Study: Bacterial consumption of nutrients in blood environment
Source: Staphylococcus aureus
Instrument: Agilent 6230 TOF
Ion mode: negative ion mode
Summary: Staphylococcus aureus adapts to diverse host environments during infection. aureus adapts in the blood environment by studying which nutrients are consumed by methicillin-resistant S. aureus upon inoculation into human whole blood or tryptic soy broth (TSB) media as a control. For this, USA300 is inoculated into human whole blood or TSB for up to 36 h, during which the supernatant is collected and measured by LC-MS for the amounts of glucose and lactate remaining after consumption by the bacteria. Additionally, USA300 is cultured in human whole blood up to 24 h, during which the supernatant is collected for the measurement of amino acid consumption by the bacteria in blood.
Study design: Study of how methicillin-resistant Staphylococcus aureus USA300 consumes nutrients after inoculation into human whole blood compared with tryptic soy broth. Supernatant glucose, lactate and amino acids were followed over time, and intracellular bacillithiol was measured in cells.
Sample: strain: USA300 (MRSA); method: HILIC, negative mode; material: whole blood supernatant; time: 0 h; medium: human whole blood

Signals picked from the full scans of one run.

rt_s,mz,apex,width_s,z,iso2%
151,254.995,1.2e4,7,-,-
151,171.061,1.2e4,25,-,-
151,473.117,1.2e4,9,-,-
151,578.276,1.2e4,12,-,-
151,154.924,1.2e4,11,-,-
151,537.896,1.1e4,6,-,-
151,485.140,1.0e4,6,-,-
151,216.927,9.8e3,7,-,-
151,735.449,9.0e3,10,-,-
151,488.142,8.4e3,10,-,-
151,657.857,7.7e3,4,-,-
151,254.915,7.4e3,8,-,-
151,1012.655,7.1e3,9,-,-
151,353.209,7.0e3,29,-,-
151,351.075,6.5e3,12,-,-
151,224.514,6.4e3,6,-,-
151,265.038,6.2e3,15,-,-
152,497.300,2.6e4,9,1,-
152,133.936,2.2e4,4,-,-
152,212.924,2.1e4,12,-,-
152,522.311,1.6e4,7,-,-
152,785.515,1.5e4,11,1,-
152,611.267,1.4e4,14,1,-
152,212.958,1.3e4,13,-,-
152,176.841,1.3e4,99,-,-
152,519.234,1.1e4,17,-,-
152,535.232,1.1e4,6,-,-
152,576.265,1.1e4,11,-,-
152,323.029,9.2e3,29,-,-
152,757.484,8.8e3,11,-,-
152,534.259,8.6e3,10,-,-
152,559.878,8.4e3,7,-,-
152,1025.665,8.0e3,15,1,-
152,492.229,8.0e3,9,-,-
152,116.951,7.8e3,9,-,-
152,202.092,7.0e3,8,-,-
152,751.361,6.5e3,7,-,-
152,265.045,6.4e3,8,-,-
152,671.307,6.3e3,15,-,-
152,341.102,6.2e3,17,-,-
